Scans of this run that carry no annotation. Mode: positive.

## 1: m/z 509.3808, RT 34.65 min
Product m/z | norm. int.
--- | ---
507.314 | 999
462.758 | 687
157.109 | 593
141.088 | 562
483.293 | 562
286.825 | 551
184.074 | 541
502.327 | 530
245.165 | 520
171.111 | 510
302.131 | 510
349.194 | 510
473.748 | 500
213.189 | 489
507.269 | 489
295.070 | 479
336.186 | 479
395.705 | 479
492.311 | 479
119.082 | 458
438.273 | 458
185.145 | 447
186.144 | 447
297.237 | 437
348.132 | 437
494.193 | 437
179.141 | 427
242.185 | 427

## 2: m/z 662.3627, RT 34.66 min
Product m/z | norm. int.
--- | ---
662.359 | 999
265.006 | 614
105.093 | 423
605.316 | 375
487.584 | 320
463.216 | 315
523.476 | 315
279.102 | 310
241.030 | 293
465.247 | 288
184.083 | 282
596.235 | 282
205.026 | 271
266.284 | 271
353.252 | 266
363.275 | 266
367.273 | 266
546.622 | 261
636.799 | 261
229.213 | 255
474.306 | 255
363.142 | 250
434.796 | 250
461.181 | 250
334.210 | 244
522.370 | 244
204.998 | 239
209.089 | 239

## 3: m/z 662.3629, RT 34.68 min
Product m/z | norm. int.
--- | ---
662.366 | 999
265.006 | 504
605.313 | 467
506.495 | 356
659.447 | 333
215.019 | 324
606.318 | 319
604.391 | 301
228.978 | 278
109.102 | 268
419.773 | 268
421.200 | 264
343.179 | 259
622.802 | 259
640.840 | 259
178.116 | 250
296.240 | 250
383.195 | 250
316.267 | 240
523.476 | 240
658.518 | 240
297.247 | 236
390.163 | 236
516.808 | 236
659.196 | 231
481.356 | 227
327.097 | 222
352.295 | 222

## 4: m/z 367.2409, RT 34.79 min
Product m/z | norm. int.
--- | ---
155.935 | 999
311.371 | 852
310.270 | 808
349.209 | 749
186.133 | 676
328.671 | 676
92.062 | 661
167.134 | 661
177.058 | 661
183.121 | 661
365.307 | 661
105.069 | 646
149.125 | 646
272.167 | 646
290.159 | 646
296.137 | 632
365.277 | 617
162.947 | 602
157.104 | 588
291.149 | 573
320.204 | 573
326.699 | 573
304.219 | 558
198.147 | 544
247.084 | 544
268.160 | 544
348.701 | 529
365.097 | 529

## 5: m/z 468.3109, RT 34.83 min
Product m/z | norm. int.
--- | ---
327.286 | 999
427.353 | 621
177.160 | 431
203.185 | 409
450.303 | 395
233.151 | 369
378.252 | 355
328.285 | 351
136.926 | 311
135.118 | 302
176.157 | 258
226.248 | 258
121.007 | 253
414.267 | 249
150.140 | 244
439.357 | 244
190.134 | 240
451.340 | 240
119.084 | 235
205.166 | 235
136.127 | 226
147.112 | 226
201.164 | 222
259.158 | 222
371.216 | 222
173.126 | 213
453.120 | 213
199.130 | 209

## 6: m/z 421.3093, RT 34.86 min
Product m/z | norm. int.
--- | ---
421.305 | 999
351.250 | 689
419.263 | 605
207.136 | 477
177.092 | 462
230.131 | 462
179.091 | 447
228.151 | 439
404.274 | 401
359.178 | 394
228.184 | 386
301.026 | 386
406.262 | 386
184.079 | 379
137.099 | 363
251.176 | 363
133.114 | 356
196.136 | 356
132.864 | 348
184.099 | 348
247.087 | 348
375.253 | 348
400.274 | 348
305.167 | 340
363.730 | 340
95.088 | 333
173.127 | 333
255.213 | 333

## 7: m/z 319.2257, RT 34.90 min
Product m/z | norm. int.
--- | ---
319.224 | 999
130.853 | 307
238.146 | 302
209.144 | 297
277.140 | 288
285.769 | 283
283.147 | 251
192.961 | 246
303.679 | 246
216.220 | 232
296.244 | 232
303.270 | 232
162.053 | 228
268.189 | 228
270.186 | 228
159.087 | 223
317.272 | 223
256.155 | 218
263.240 | 218
123.121 | 214
128.057 | 214
173.125 | 214
248.142 | 214
189.157 | 209
141.956 | 200
165.120 | 200
301.168 | 200
133.112 | 186

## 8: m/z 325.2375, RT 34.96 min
Product m/z | norm. int.
--- | ---
307.223 | 999
262.144 | 461
308.233 | 402
149.135 | 353
323.144 | 321
251.074 | 303
223.169 | 298
196.086 | 289
195.134 | 276
185.120 | 258
279.235 | 258
210.103 | 249
250.150 | 249
264.121 | 244
209.144 | 230
232.184 | 230
248.138 | 230
131.080 | 221
295.173 | 221
153.065 | 212
240.810 | 212
213.160 | 203
283.140 | 203
200.085 | 199
305.254 | 199
323.289 | 194
195.089 | 190
220.090 | 190

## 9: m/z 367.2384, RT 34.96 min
Product m/z | norm. int.
--- | ---
137.138 | 999
209.124 | 999
139.994 | 965
333.196 | 965
157.097 | 948
212.137 | 948
336.704 | 948
329.244 | 864
292.259 | 847
324.660 | 829
348.270 | 795
237.082 | 779
364.276 | 779
313.191 | 745
363.222 | 745
95.096 | 728
173.125 | 728
279.082 | 728
284.977 | 728
66.041 | 694
280.116 | 694
307.234 | 694
255.042 | 677
257.145 | 677
305.255 | 677
345.655 | 660
285.033 | 643
326.849 | 643

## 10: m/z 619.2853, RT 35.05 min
Product m/z | norm. int.
--- | ---
619.282 | 999
337.263 | 316
283.023 | 291
439.225 | 280
360.279 | 225
364.990 | 218
338.259 | 211
391.673 | 203
437.209 | 203
456.785 | 203
480.497 | 200
615.578 | 196
461.779 | 193
351.319 | 189
444.829 | 189
617.553 | 189
280.233 | 185
429.303 | 185
311.037 | 178
366.286 | 178
137.064 | 174
268.932 | 174
558.175 | 174
600.340 | 174
323.211 | 171
433.217 | 171
609.426 | 171
247.165 | 167

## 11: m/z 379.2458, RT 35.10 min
Product m/z | norm. int.
--- | ---
379.244 | 999
377.264 | 781
358.892 | 374
151.143 | 353
377.226 | 353
340.271 | 347
362.211 | 347
335.188 | 340
104.109 | 333
365.159 | 333
324.270 | 326
359.239 | 326
101.060 | 313
365.324 | 313
361.341 | 299
284.208 | 292
157.102 | 285
263.130 | 285
279.227 | 285
160.925 | 272
239.981 | 272
337.168 | 272
361.205 | 265
290.037 | 258
360.306 | 258
240.178 | 251
377.330 | 251
327.177 | 245

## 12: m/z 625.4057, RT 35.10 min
Product m/z | norm. int.
--- | ---
625.415 | 999
201.136 | 361
535.310 | 355
565.315 | 333
623.363 | 328
315.232 | 322
181.119 | 316
459.287 | 311
351.252 | 294
135.115 | 289
301.109 | 283
591.399 | 283
442.396 | 278
605.342 | 272
286.071 | 261
443.279 | 255
96.046 | 250
623.321 | 250
610.436 | 244
255.109 | 239
399.197 | 239
561.257 | 239
590.351 | 239
592.377 | 239
329.071 | 233
481.282 | 233
602.403 | 233
421.221 | 228

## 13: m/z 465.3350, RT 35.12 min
Product m/z | norm. int.
--- | ---
465.333 | 999
107.088 | 307
159.112 | 269
445.349 | 248
427.348 | 241
411.368 | 238
287.236 | 230
454.777 | 230
383.257 | 213
241.193 | 206
95.082 | 203
162.934 | 185
327.205 | 182
222.898 | 178
394.282 | 178
115.093 | 175
256.107 | 175
403.252 | 175
444.813 | 175
177.158 | 171
444.782 | 171
213.128 | 168
72.892 | 164
201.172 | 164
442.236 | 164
444.355 | 164
447.340 | 164
187.149 | 157

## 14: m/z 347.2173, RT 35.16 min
Product m/z | norm. int.
--- | ---
293.138 | 999
323.014 | 659
280.256 | 638
330.725 | 627
322.671 | 606
235.172 | 584
329.147 | 584
303.245 | 531
189.166 | 521
143.083 | 510
183.118 | 510
203.070 | 510
242.997 | 500
341.383 | 500
159.044 | 489
267.135 | 478
276.160 | 478
211.818 | 446
149.128 | 436
279.241 | 436
137.048 | 425
136.120 | 414
335.006 | 414
317.176 | 404
345.278 | 404
122.106 | 393
174.065 | 393
191.984 | 393

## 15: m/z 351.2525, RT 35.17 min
Product m/z | norm. int.
--- | ---
351.252 | 999
349.233 | 740
313.071 | 252
275.133 | 209
125.132 | 196
264.275 | 179
164.076 | 176
287.698 | 176
319.290 | 173
222.088 | 169
293.143 | 169
228.933 | 153
264.018 | 153
183.062 | 149
184.076 | 143
311.960 | 139
316.185 | 139
336.256 | 139
251.173 | 136
333.213 | 136
348.708 | 136
159.185 | 133
191.081 | 133
287.132 | 133
218.150 | 129
311.283 | 129
331.217 | 129
317.236 | 126

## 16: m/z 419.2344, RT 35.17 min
Product m/z | norm. int.
--- | ---
419.232 | 999
402.233 | 506
401.216 | 451
151.070 | 235
225.035 | 213
347.220 | 200
315.299 | 190
98.982 | 177
201.110 | 174
375.157 | 171
288.103 | 164
300.261 | 164
152.076 | 161
333.163 | 161
385.190 | 161
149.055 | 158
273.230 | 158
128.994 | 155
344.181 | 155
399.276 | 155
258.192 | 151
353.350 | 151
359.178 | 151
400.287 | 151
400.326 | 151
131.087 | 148
208.868 | 148
238.004 | 148

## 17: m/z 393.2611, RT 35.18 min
Product m/z | norm. int.
--- | ---
155.014 | 999
391.240 | 644
181.028 | 459
175.151 | 451
141.095 | 419
144.039 | 411
165.091 | 411
377.287 | 403
159.114 | 395
124.045 | 387
370.791 | 387
380.782 | 387
373.276 | 379
161.145 | 370
327.209 | 370
373.322 | 370
147.115 | 362
285.174 | 362
320.229 | 338
153.026 | 330
163.066 | 330
180.961 | 330
222.142 | 330
390.316 | 330
377.329 | 322
129.066 | 314
155.999 | 314
186.141 | 314

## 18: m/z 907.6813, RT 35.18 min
Product m/z | norm. int.
--- | ---
465.332 | 999
469.290 | 493
466.339 | 459
471.344 | 368
469.361 | 311
447.305 | 294
907.685 | 246
469.485 | 242
455.310 | 234
470.310 | 234
685.491 | 234
516.745 | 229
547.167 | 229
459.253 | 225
483.344 | 225
175.119 | 221
430.379 | 221
680.004 | 221
458.273 | 216
377.290 | 208
456.432 | 208
503.207 | 208
454.298 | 190
576.279 | 190
446.172 | 186
475.268 | 182
691.402 | 182
447.382 | 177

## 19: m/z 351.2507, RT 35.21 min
Product m/z | norm. int.
--- | ---
349.235 | 999
184.076 | 440
349.191 | 363
331.297 | 351
264.269 | 347
188.114 | 265
333.204 | 257
319.049 | 249
187.070 | 241
181.103 | 224
315.210 | 212
238.975 | 208
184.102 | 200
293.123 | 192
124.012 | 188
177.130 | 188
272.127 | 184
286.287 | 184
187.827 | 179
207.840 | 171
317.180 | 167
263.114 | 163
107.090 | 159
199.161 | 159
200.170 | 159
252.138 | 159
313.080 | 159
335.221 | 159

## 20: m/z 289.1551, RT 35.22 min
Product m/z | norm. int.
--- | ---
289.153 | 999
280.689 | 541
170.106 | 516
268.147 | 441
179.011 | 375
260.996 | 366
249.151 | 350
280.172 | 350
273.260 | 341
161.021 | 333
241.153 | 325
255.757 | 325
194.910 | 316
251.088 | 316
272.262 | 316
209.075 | 308
240.271 | 300
194.985 | 291
159.152 | 266
271.206 | 250
211.121 | 225
263.769 | 216
282.140 | 208

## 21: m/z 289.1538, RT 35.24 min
Product m/z | norm. int.
--- | ---
289.154 | 999
250.178 | 466
95.043 | 368
244.173 | 343
265.810 | 306
107.084 | 294
180.969 | 294
243.111 | 294
256.136 | 288
181.063 | 282
259.174 | 276
277.166 | 276
239.138 | 270
269.163 | 270
174.916 | 264
198.068 | 264
246.141 | 257
249.148 | 251
273.184 | 251
287.085 | 251
229.149 | 245
232.151 | 245
237.217 | 239
71.927 | 227
109.101 | 227
137.038 | 227
242.049 | 221
171.121 | 215

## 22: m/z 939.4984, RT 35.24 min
Product m/z | norm. int.
--- | ---
939.494 | 999
486.364 | 263
195.093 | 247
429.228 | 214
485.260 | 210
446.293 | 206
920.353 | 198
487.299 | 194
234.161 | 182
439.302 | 178
455.286 | 178
468.219 | 178
508.174 | 178
652.210 | 178
687.924 | 178
453.298 | 174
488.300 | 174
496.338 | 174
397.261 | 170
715.513 | 170
209.115 | 166
620.214 | 166
650.860 | 166
801.316 | 166
401.254 | 162
405.275 | 162
442.190 | 162
450.339 | 162

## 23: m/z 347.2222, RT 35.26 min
Product m/z | norm. int.
--- | ---
96.093 | 999
285.265 | 888
141.069 | 872
149.116 | 872
262.182 | 840
345.272 | 840
253.210 | 824
235.177 | 809
203.146 | 793
248.229 | 777
145.107 | 761
327.264 | 761
179.109 | 729
309.220 | 729
196.128 | 714
219.144 | 714
293.133 | 714
332.764 | 714
160.117 | 698
187.811 | 698
124.997 | 682
215.159 | 682
202.118 | 666
188.086 | 650
215.063 | 650
221.094 | 650
309.247 | 650
243.208 | 634

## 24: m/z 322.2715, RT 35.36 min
Product m/z | norm. int.
--- | ---
322.270 | 999
307.230 | 224
177.077 | 208
303.237 | 204
237.119 | 175
153.004 | 172
175.116 | 172
193.154 | 169
239.107 | 169
241.202 | 169
271.177 | 169
145.103 | 165
300.182 | 165
233.049 | 162
282.133 | 159
304.191 | 159
146.106 | 149
306.098 | 149
204.003 | 146
211.809 | 143
253.156 | 143
279.235 | 143
97.064 | 140
111.079 | 140
157.104 | 136
267.158 | 136
131.164 | 130
153.068 | 126

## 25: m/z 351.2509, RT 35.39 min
Product m/z | norm. int.
--- | ---
351.249 | 999
349.273 | 190
264.279 | 157
349.317 | 152
332.666 | 131
349.230 | 129
331.305 | 114
184.084 | 112
251.236 | 104
245.143 | 100
306.237 | 99
217.162 | 97
331.203 | 97
251.208 | 95
304.264 | 95
349.147 | 95
332.264 | 89
331.264 | 87
212.235 | 85
184.066 | 83
336.259 | 82
333.203 | 80
348.930 | 80
222.104 | 78
225.041 | 76
163.145 | 74
293.120 | 74
337.274 | 74

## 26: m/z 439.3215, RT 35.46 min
Product m/z | norm. int.
--- | ---
219.139 | 999
201.167 | 810
161.130 | 783
191.172 | 729
437.330 | 693
421.307 | 675
177.166 | 585
423.325 | 576
437.292 | 558
136.954 | 531
137.129 | 531
149.092 | 495
119.088 | 486
123.077 | 486
393.334 | 486
93.069 | 477
165.163 | 477
173.114 | 477
105.067 | 459
205.194 | 459
204.181 | 450
244.210 | 450
269.193 | 450
339.296 | 450
167.077 | 441
215.101 | 441
235.166 | 441
271.203 | 441

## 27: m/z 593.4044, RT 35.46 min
Product m/z | norm. int.
--- | ---
593.398 | 999
591.390 | 221
479.296 | 181
301.149 | 176
337.276 | 173
576.566 | 160
263.255 | 155
104.106 | 152
162.136 | 146
319.056 | 146
521.284 | 146
512.347 | 136
584.370 | 136
98.982 | 133
326.087 | 133
334.267 | 133
576.332 | 133
265.004 | 130
287.203 | 128
549.359 | 128
558.372 | 128
170.088 | 125
184.066 | 125
433.242 | 125
152.056 | 123
388.284 | 123
505.238 | 120
591.537 | 120

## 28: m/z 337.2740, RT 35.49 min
Product m/z | norm. int.
--- | ---
337.276 | 999
320.265 | 599
123.047 | 508
319.263 | 394
303.190 | 330
223.071 | 324
241.190 | 292
332.209 | 286
245.224 | 275
318.250 | 275
323.371 | 259
297.175 | 254
203.137 | 243
296.164 | 243
278.836 | 238
107.088 | 232
215.174 | 227
98.974 | 221
335.209 | 221
173.088 | 216
193.118 | 216
257.228 | 211
293.677 | 211
136.104 | 194
270.094 | 194
273.885 | 189
230.150 | 167
275.193 | 135

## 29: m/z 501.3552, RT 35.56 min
Product m/z | norm. int.
--- | ---
501.356 | 999
499.377 | 317
499.343 | 210
499.336 | 209
484.277 | 165
486.276 | 126
218.117 | 119
485.339 | 114
499.236 | 109
174.092 | 98
498.271 | 98
272.150 | 93
497.292 | 89
189.105 | 88
273.188 | 88
455.356 | 88
189.168 | 86
400.144 | 86
454.290 | 86
278.150 | 84
413.013 | 84
170.080 | 82
149.060 | 81
480.327 | 81
338.260 | 79
365.328 | 79
175.135 | 77
344.156 | 77

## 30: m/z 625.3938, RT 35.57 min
Product m/z | norm. int.
--- | ---
625.393 | 999
623.349 | 402
309.105 | 301
622.327 | 291
623.272 | 291
433.267 | 276
260.983 | 271
148.047 | 266
149.099 | 261
161.089 | 261
175.095 | 261
394.290 | 261
607.494 | 261
609.309 | 261
95.086 | 256
239.233 | 256
441.330 | 246
481.487 | 241
496.379 | 241
200.156 | 236
204.099 | 236
257.193 | 236
409.159 | 236
413.147 | 236
496.255 | 236
191.076 | 231
276.121 | 231
435.177 | 231

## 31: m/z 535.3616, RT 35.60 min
Product m/z | norm. int.
--- | ---
535.360 | 999
533.335 | 977
532.345 | 873
520.497 | 674
493.324 | 607
533.371 | 577
369.203 | 548
350.135 | 533
517.341 | 511
532.251 | 474
473.253 | 466
456.253 | 459
521.507 | 459
382.285 | 429
469.108 | 422
213.035 | 414
186.098 | 385
104.105 | 377
268.078 | 370
495.359 | 363
509.847 | 363
359.186 | 355
367.170 | 355
465.313 | 355
518.359 | 355
527.805 | 355
137.057 | 348
361.220 | 348

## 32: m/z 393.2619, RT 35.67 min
Product m/z | norm. int.
--- | ---
393.259 | 999
151.077 | 297
391.252 | 224
143.150 | 188
271.180 | 188
275.041 | 188
391.287 | 179
358.267 | 173
247.165 | 170
179.110 | 164
98.988 | 154
357.353 | 154
239.043 | 151
97.105 | 148
234.052 | 148
265.156 | 142
266.281 | 142
297.216 | 142
197.086 | 139
380.262 | 139
293.209 | 136
297.281 | 136
148.074 | 133
155.005 | 133
182.100 | 133
264.262 | 133
273.135 | 133
149.150 | 130

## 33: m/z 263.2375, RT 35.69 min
Product m/z | norm. int.
--- | ---
263.236 | 999
261.125 | 485
253.131 | 465
245.230 | 336
179.139 | 292
165.166 | 262
180.184 | 262
163.149 | 257
246.241 | 257
149.137 | 228
190.121 | 228
95.089 | 218
161.135 | 218
245.268 | 218
133.104 | 208
147.117 | 208
123.114 | 203
234.959 | 203
186.041 | 198
169.155 | 193
190.988 | 188
195.171 | 188
109.112 | 178
225.122 | 178
135.119 | 168
261.176 | 168
199.158 | 163
203.194 | 158

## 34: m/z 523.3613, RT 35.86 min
Product m/z | norm. int.
--- | ---
523.357 | 999
341.309 | 513
423.361 | 234
521.393 | 158
521.335 | 141
477.265 | 130
291.678 | 128
189.162 | 125
378.249 | 125
453.396 | 123
520.513 | 121
520.912 | 119
107.089 | 117
177.164 | 112
249.076 | 112
279.232 | 112
201.170 | 110
161.132 | 108
326.098 | 108
121.117 | 104
199.108 | 104
128.077 | 102
335.214 | 102
443.358 | 99
481.347 | 99
159.062 | 97
520.369 | 97
94.981 | 95

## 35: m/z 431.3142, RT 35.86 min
Product m/z | norm. int.
--- | ---
431.312 | 999
326.264 | 977
429.285 | 786
215.174 | 617
415.284 | 595
369.280 | 541
131.088 | 426
429.369 | 409
429.322 | 355
189.165 | 320
416.284 | 298
197.182 | 293
177.095 | 275
328.869 | 262
413.300 | 249
164.071 | 244
181.170 | 244
291.227 | 235
397.261 | 235
137.064 | 231
305.101 | 231
255.210 | 226
47.049 | 218
216.205 | 218
355.252 | 218
319.248 | 213
332.159 | 213
415.211 | 213

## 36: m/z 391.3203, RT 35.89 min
Product m/z | norm. int.
--- | ---
155.013 | 999
374.309 | 982
149.070 | 964
107.148 | 947
191.068 | 947
125.055 | 929
263.230 | 929
204.142 | 912
216.983 | 912
211.136 | 877
313.261 | 877
177.130 | 859
267.870 | 859
333.276 | 859
93.074 | 842
137.055 | 842
157.092 | 842
172.837 | 842
389.217 | 824
110.034 | 807
377.182 | 807
103.121 | 788
132.141 | 788
145.105 | 788
154.044 | 788
297.278 | 788
372.259 | 788
373.312 | 788

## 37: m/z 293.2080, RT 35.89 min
Product m/z | norm. int.
--- | ---
293.208 | 999
179.143 | 272
147.122 | 227
273.155 | 216
259.200 | 208
161.127 | 204
274.122 | 204
105.075 | 201
247.159 | 201
163.111 | 189
160.114 | 185
179.173 | 178
239.070 | 178
178.801 | 174
93.067 | 170
160.132 | 166
149.028 | 163
226.954 | 163
135.118 | 155
141.092 | 155
195.063 | 155
230.162 | 155
277.096 | 155
157.129 | 151
177.098 | 151
276.173 | 151
207.182 | 148
95.045 | 144

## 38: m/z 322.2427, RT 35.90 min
Product m/z | norm. int.
--- | ---
322.245 | 999
320.226 | 577
305.243 | 500
261.925 | 473
242.133 | 439
156.104 | 431
254.113 | 422
216.149 | 413
287.243 | 413
305.097 | 413
304.237 | 405
307.223 | 405
125.099 | 379
303.131 | 379
117.148 | 370
303.225 | 344
138.092 | 336
147.122 | 327
262.247 | 327
109.102 | 319
255.147 | 319
215.171 | 301
273.247 | 301
308.193 | 301
145.108 | 293
296.028 | 258
320.144 | 258
217.153 | 232

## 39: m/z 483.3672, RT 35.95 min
Product m/z | norm. int.
--- | ---
481.309 | 999
469.327 | 700
481.281 | 556
469.380 | 513
481.272 | 395
480.364 | 374
475.332 | 358
197.129 | 331
243.211 | 326
310.322 | 320
323.293 | 305
145.107 | 294
271.235 | 294
178.060 | 283
423.327 | 283
235.092 | 278
353.245 | 278
362.411 | 278
465.281 | 278
467.320 | 278
193.123 | 272
419.724 | 267
147.119 | 262
161.133 | 262
177.161 | 262
231.170 | 262
189.113 | 256
215.162 | 256

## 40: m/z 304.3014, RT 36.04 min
Product m/z | norm. int.
--- | ---
304.297 | 999
302.211 | 471
238.274 | 407
147.124 | 392
181.127 | 321
111.999 | 314
149.135 | 314
261.166 | 307
284.191 | 300
202.124 | 293
107.049 | 285
91.054 | 271
107.080 | 264
184.077 | 264
166.158 | 257
194.012 | 257
221.097 | 257
213.067 | 250
279.800 | 250
284.168 | 243
113.056 | 235
213.238 | 235
249.176 | 235
276.153 | 235
258.937 | 228
175.037 | 214
250.188 | 214
107.094 | 207

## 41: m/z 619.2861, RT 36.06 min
Product m/z | norm. int.
--- | ---
619.282 | 999
337.277 | 528
617.343 | 505
617.452 | 365
265.026 | 337
357.041 | 337
551.641 | 314
380.657 | 309
427.278 | 303
438.285 | 298
270.228 | 292
439.281 | 292
283.033 | 286
207.136 | 281
152.076 | 275
198.138 | 275
203.177 | 270
279.218 | 270
233.150 | 264
98.982 | 258
268.260 | 258
513.261 | 258
286.984 | 253
160.008 | 247
273.184 | 247
445.311 | 247
556.391 | 247
266.086 | 241

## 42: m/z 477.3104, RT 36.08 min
Product m/z | norm. int.
--- | ---
477.314 | 999
474.800 | 948
458.295 | 724
440.281 | 474
123.105 | 468
474.297 | 436
273.141 | 429
320.211 | 378
251.129 | 365
299.262 | 365
47.949 | 359
150.098 | 359
365.214 | 352
221.058 | 346
247.105 | 333
459.359 | 327
191.106 | 320
257.193 | 320
96.087 | 314
172.095 | 308
475.398 | 308
314.183 | 301
426.320 | 301
138.088 | 295
147.112 | 295
247.130 | 295
276.170 | 295
308.292 | 295

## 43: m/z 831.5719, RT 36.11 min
Product m/z | norm. int.
--- | ---
427.279 | 999
651.533 | 276
429.288 | 214
119.088 | 180
831.582 | 161
428.280 | 159
184.068 | 157
431.308 | 140
570.365 | 117
351.247 | 110
634.091 | 110
370.323 | 106
466.306 | 106
151.035 | 102
226.957 | 100
432.307 | 100
128.063 | 98
817.230 | 98
326.267 | 95
330.201 | 95
384.788 | 95
395.958 | 95
653.607 | 95
688.523 | 93
266.290 | 91
353.181 | 91
199.093 | 89
499.333 | 89

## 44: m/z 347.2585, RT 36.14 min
Product m/z | norm. int.
--- | ---
347.253 | 999
345.209 | 807
345.276 | 807
311.700 | 704
107.088 | 679
144.074 | 666
295.200 | 653
279.235 | 602
137.005 | 589
215.124 | 563
327.270 | 563
293.243 | 538
337.196 | 538
161.122 | 525
320.852 | 525
328.735 | 525
235.117 | 512
258.982 | 512
262.217 | 512
294.261 | 500
324.663 | 500
172.108 | 487
269.238 | 487
163.074 | 461
132.102 | 423
307.983 | 423
175.090 | 410
315.185 | 410

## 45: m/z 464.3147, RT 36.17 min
Product m/z | norm. int.
--- | ---
464.308 | 999
218.154 | 705
292.294 | 600
462.492 | 529
461.336 | 503
461.474 | 457
331.235 | 405
359.959 | 372
390.276 | 353
277.222 | 346
446.307 | 340
392.377 | 333
462.775 | 333
121.101 | 327
370.275 | 327
460.280 | 327
149.060 | 320
155.010 | 320
189.132 | 320
177.185 | 313
293.296 | 313
306.196 | 307
281.813 | 300
462.331 | 300
80.016 | 294
120.084 | 294
219.174 | 287
289.147 | 287

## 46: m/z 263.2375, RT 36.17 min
Product m/z | norm. int.
--- | ---
263.238 | 999
67.891 | 500
245.224 | 454
139.052 | 436
205.154 | 427
242.152 | 427
109.097 | 418
180.106 | 418
261.130 | 409
216.989 | 400
137.092 | 390
233.146 | 363
261.175 | 327
199.068 | 318
218.944 | 318
205.006 | 300
217.188 | 300
248.085 | 291
245.262 | 272
246.222 | 263
162.866 | 254
243.217 | 245
119.082 | 227
244.207 | 218
203.140 | 209
105.069 | 200
85.060 | 182
245.991 | 182

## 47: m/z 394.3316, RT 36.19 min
Product m/z | norm. int.
--- | ---
394.327 | 999
371.772 | 874
392.306 | 514
392.247 | 455
355.277 | 433
374.210 | 419
251.242 | 404
122.075 | 389
354.760 | 382
210.189 | 375
380.219 | 375
265.136 | 360
365.237 | 360
380.270 | 360
68.972 | 353
143.079 | 353
362.180 | 353
361.223 | 345
375.338 | 345
133.098 | 330
135.946 | 330
363.241 | 330
284.775 | 323
392.221 | 323
373.291 | 316
95.082 | 309
98.867 | 309
359.292 | 309

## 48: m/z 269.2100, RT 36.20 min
Product m/z | norm. int.
--- | ---
267.233 | 999
269.209 | 410
155.146 | 226
190.790 | 171
185.128 | 164
225.175 | 161
183.032 | 157
266.310 | 157
107.084 | 154
157.094 | 154
118.919 | 147
211.173 | 147
56.911 | 140
204.136 | 140
163.832 | 137
217.194 | 137
86.044 | 133
139.113 | 133
121.101 | 130
236.210 | 130
178.086 | 123
240.107 | 123
205.189 | 120
233.851 | 120
165.155 | 116
167.008 | 116
221.032 | 106
253.213 | 106

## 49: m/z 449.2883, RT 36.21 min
Product m/z | norm. int.
--- | ---
449.286 | 999
415.320 | 450
447.313 | 450
349.332 | 382
117.066 | 284
317.215 | 269
230.222 | 264
434.319 | 260
424.311 | 255
204.150 | 250
389.307 | 250
337.166 | 240
339.219 | 240
434.286 | 240
224.141 | 235
416.333 | 235
418.234 | 235
279.238 | 230
245.050 | 225
224.093 | 220
280.306 | 220
356.252 | 220
400.768 | 220
433.283 | 220
251.192 | 215
314.265 | 215
374.241 | 215
425.188 | 215

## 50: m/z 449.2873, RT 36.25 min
Product m/z | norm. int.
--- | ---
449.285 | 999
447.306 | 449
285.265 | 242
298.324 | 207
170.085 | 196
163.077 | 193
187.160 | 175
280.156 | 175
275.269 | 172
166.087 | 168
203.137 | 168
280.307 | 168
447.214 | 161
159.120 | 158
322.250 | 158
365.248 | 158
161.132 | 154
213.169 | 151
429.356 | 147
391.232 | 144
195.132 | 140
300.226 | 140
343.223 | 140
446.300 | 140
298.293 | 137
305.184 | 137
349.242 | 137
394.215 | 137

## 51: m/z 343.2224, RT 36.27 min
Product m/z | norm. int.
--- | ---
343.222 | 999
279.246 | 402
188.935 | 309
181.183 | 288
328.216 | 273
248.194 | 268
323.303 | 268
261.217 | 263
135.083 | 252
240.163 | 247
264.289 | 247
115.056 | 237
301.143 | 232
311.261 | 232
341.200 | 232
153.083 | 221
264.266 | 221
133.098 | 216
307.209 | 216
117.070 | 211
184.074 | 211
151.079 | 201
341.277 | 201
205.194 | 196
181.071 | 190
235.075 | 190
309.178 | 190
314.194 | 185

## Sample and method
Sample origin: Mus musculus
MS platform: maXis
Study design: Mass spectrometry of mouse samples from a maternal immune stimulation model of autism. Samples cover feces, intestine, cecum, brain and serum, plus plant feed and control runs.
Material: feces
Data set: Autism MIA mouse model 20140808
Accession: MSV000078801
